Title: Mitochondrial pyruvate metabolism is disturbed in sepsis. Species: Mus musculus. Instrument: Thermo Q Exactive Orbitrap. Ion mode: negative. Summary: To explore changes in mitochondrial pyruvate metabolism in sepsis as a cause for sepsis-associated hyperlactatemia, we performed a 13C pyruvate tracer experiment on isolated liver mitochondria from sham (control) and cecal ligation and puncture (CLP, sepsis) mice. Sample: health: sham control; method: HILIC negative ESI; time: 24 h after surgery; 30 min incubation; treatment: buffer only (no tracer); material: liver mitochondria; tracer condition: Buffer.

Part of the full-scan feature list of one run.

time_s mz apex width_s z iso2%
1706 358.257 3.4e6 20 1 -
1707 407.290 1.4e6 17 - -
1707 314.232 9.4e5 16 - -
1707 351.263 9.5e6 15 1 -
1707 425.300 2.7e6 16 - -
1708 128.108 1.8e6 21 - -
1708 372.329 9.1e5 21 - -
1710 169.017 1.8e6 247 - -
1710 222.149 1.0e6 17 - -
1710 392.362 5.7e5 14 - -
1710 185.154 3.3e6 18 1 -
1710 328.238 1.1e6 15 - -
1710 355.294 7.1e5 24 - -
1710 426.303 6.8e5 16 - -
1710 465.296 5.2e5 80 - -
1710 467.312 4.3e5 87 - -
1711 453.295 6.1e5 37 - -
1711 393.274 1.6e6 15 - -
1711 281.211 1.2e6 12 1 -
1712 272.222 4.7e5 17 - -
1713 394.277 4.5e5 15 - -
1714 221.154 2.4e6 13 1 -
1714 326.242 4.7e5 8 - -
1714 349.284 6.3e5 22 - -
1714 362.195 4.4e5 13 - -
1715 265.147 6.0e6 2 - -
1715 423.285 1.1e6 17 - -
1715 363.263 1.0e6 16 1 -
1715 451.316 8.2e5 34 - -
1715 352.211 5.3e5 17 - -
1715 399.240 4.6e5 11 - -
1715 266.211 1.2e7 18 1 -
1715 233.154 3.7e6 14 1 -
1715 302.187 1.4e6 17 - -
1715 212.071 7.7e5 3 - -
1715 387.240 6.2e5 23 - -
1715 347.203 5.5e5 16 - -
1715 412.288 4.8e5 67 - -
1715 304.185 4.4e5 16 - -
1716 302.232 1.2e6 16 - -
1716 279.195 9.0e5 11 - -
1717 477.332 1.7e6 15 1 -
1718 346.200 2.4e6 16 - -
1718 411.285 2.1e6 64 - -
1718 311.221 1.1e6 12 1 -
1718 368.151 4.7e5 63 - -
1718 350.231 1.8e6 16 - -
1719 453.287 4.9e5 13 - -
1719 316.193 5.0e5 19 - -
1719 493.363 4.7e5 20 - -
1720 269.211 1.9e6 24 - -
1720 354.262 1.7e6 22 - -
1720 370.277 8.4e5 26 - -
1720 322.237 8.3e5 47 - -
1720 401.300 6.0e5 17 - -
1720 435.321 4.4e5 20 - -
1721 266.147 1.3e6 11 - -
1721 96.960 8.9e5 11 - -
1721 347.148 6.5e5 11 - -
1722 265.139 1.2e6 8 - -
1722 96.959 6.7e5 9 - -
1722 315.252 5.8e5 14 - -
1722 351.235 4.5e5 15 - -
1723 197.154 6.7e6 16 1 -
1723 299.232 2.7e6 16 1 -
1723 429.296 1.3e6 22 - -
1723 423.321 9.8e5 43 1 -
1723 295.237 6.9e5 14 - -
1723 368.326 5.3e5 14 - -
1723 355.266 4.4e5 14 - -
1724 408.274 4.8e5 15 - -
1725 436.317 1.3e6 15 - -
1725 398.289 1.1e6 47 - -
1726 265.141 9.4e5 4 - -
1726 379.258 6.3e5 47 - -
1726 265.140 9.2e5 9 - -
1727 265.153 7.5e5 13 - -
1727 254.248 4.9e5 12 - -
1727 444.306 9.7e5 18 - -
1728 267.195 3.3e6 13 - -
1729 370.258 1.2e6 17 - -
1729 384.285 6.2e5 22 - -
1729 457.326 5.4e5 13 - -
1729 399.285 2.6e6 16 1 -
1729 578.490 7.1e5 134 - -
1730 352.247 2.7e6 23 1 -
1730 357.273 1.4e6 16 1 -
1730 268.199 6.6e5 12 - -
1730 419.253 5.5e5 15 - -
1730 361.211 4.8e5 12 - -
1730 262.180 1.2e6 14 - -
1730 384.273 1.0e6 29 - -
1730 247.169 6.5e5 15 - -
1731 393.346 6.4e6 20 1 -
1733 429.324 1.0e6 17 - -
1734 297.151 1.4e7 13 1 5
1734 453.368 8.3e6 19 1 -
1735 480.343 4.4e5 19 - -
1737 338.268 5.8e5 66 - -
1738 243.195 4.0e6 12 - -
1738 271.227 3.0e6 17 1 -
1738 343.294 4.5e5 21 - -
1739 332.221 7.5e5 18 - -
1742 437.337 1.3e6 14 1 -
1742 295.226 4.1e6 13 1 -
1742 310.176 3.3e6 2 - -
1742 392.242 8.7e5 14 - -
1742 244.199 6.0e5 13 - -
1742 466.364 5.5e5 13 - -
1744 336.252 1.2e6 51 - -
1744 311.269 9.3e5 20 - -
1744 221.154 1.2e6 14 - -
1744 346.257 9.9e5 26 - -
1744 359.253 8.7e5 19 - -
1745 199.170 6.7e6 13 - -
1746 433.306 1.9e6 13 1 -
1746 465.332 1.7e6 14 1 -
1746 441.296 1.6e6 17 - -
1746 200.173 8.3e5 13 - -
1747 475.317 5.6e5 23 - -
1747 493.327 4.7e5 53 - -
1748 367.294 5.4e5 32 - -
1748 347.232 4.4e5 39 - -
1749 425.300 8.9e6 14 1 -
1749 340.247 9.7e5 16 - -
1750 401.256 1.1e6 16 1 37
1751 279.162 6.1e5 13 - -
1752 234.113 8.0e5 14 - -
1752 488.348 5.4e5 16 - -
1752 400.305 5.3e5 32 - -
1753 328.247 5.7e6 14 1 -
1753 284.222 4.7e6 16 1 -
1754 330.227 1.5e6 18 1 -
1754 278.222 8.0e5 13 - -
1754 258.206 5.2e5 16 - -
1754 371.289 8.1e6 12 1 -
1754 268.227 1.5e6 15 - -
1754 247.169 1.2e6 17 - -
1754 525.665 4.6e5 15 - -
1755 447.321 8.4e5 14 1 -
1756 385.305 1.3e6 17 1 -
1756 313.237 5.8e5 14 - -
1756 312.170 3.8e6 4 - -
1756 427.280 3.0e6 14 1 -
1757 252.159 1.8e6 14 1 -
1757 334.237 1.7e6 14 1 -
1757 403.235 5.2e5 13 - -
1758 412.269 1.3e6 16 1 -
1759 365.279 2.1e6 36 - -
1760 451.305 1.1e6 14 - -
1760 319.226 2.1e6 16 - -
1761 423.285 1.1e6 18 1 -
1761 225.176 4.4e5 5 - -
1762 309.253 4.4e5 20 - -
1763 387.292 8.9e5 13 - -
1763 366.282 4.6e5 35 - -
1763 293.211 1.6e6 12 1 -
1763 441.332 6.5e5 19 - -
1764 356.197 4.7e5 11 - -
1764 386.289 4.2e6 14 - -
1764 369.274 4.0e6 29 - -
1764 491.348 5.8e5 38 - -
1765 183.139 4.4e5 24 - -
1766 269.211 1.1e7 13 1 -
1766 370.277 9.5e5 26 - -
1768 211.170 5.8e5 18 - -
1768 250.144 5.4e6 13 - -
1768 200.173 2.2e6 13 - -
1768 108.996 1.7e6 208 - -
1768 270.206 1.4e6 19 - -
1769 212.080 4.5e5 15 - -
1769 297.242 2.3e6 17 1 -
1769 536.406 5.8e5 43 - -
1770 357.273 3.7e6 14 - -
1770 211.153 1.0e6 17 - -
1771 414.332 5.8e5 15 - -
1772 595.288 9.6e5 13 1 -
1772 358.277 7.5e5 14 - -
1772 401.337 6.7e5 26 - -
1772 421.225 4.4e5 10 - -
1772 485.278 1.0e7 10 1 5
1772 341.125 1.7e6 46 - -
1772 337.284 1.6e6 15 1 -
1772 251.147 8.3e5 13 - -
1772 451.353 6.8e5 25 - -
1773 449.301 1.9e6 14 1 -
1774 213.185 2.2e6 15 - -
1774 320.305 1.2e6 17 1 -
1774 380.326 5.0e5 16 - -
1775 237.185 3.4e6 13 1 -
1775 257.211 5.4e5 14 - -
1775 359.253 7.3e5 15 - -
1776 529.304 4.7e6 10 1 -
1776 544.267 3.0e6 13 - -
1776 321.241 7.5e5 17 - -
1777 366.263 7.1e5 23 - -
1777 568.268 1.9e6 13 1 -
1777 295.201 1.6e6 19 1 -
1777 99.009 8.4e5 9 - -
1778 352.247 1.6e6 15 1 -
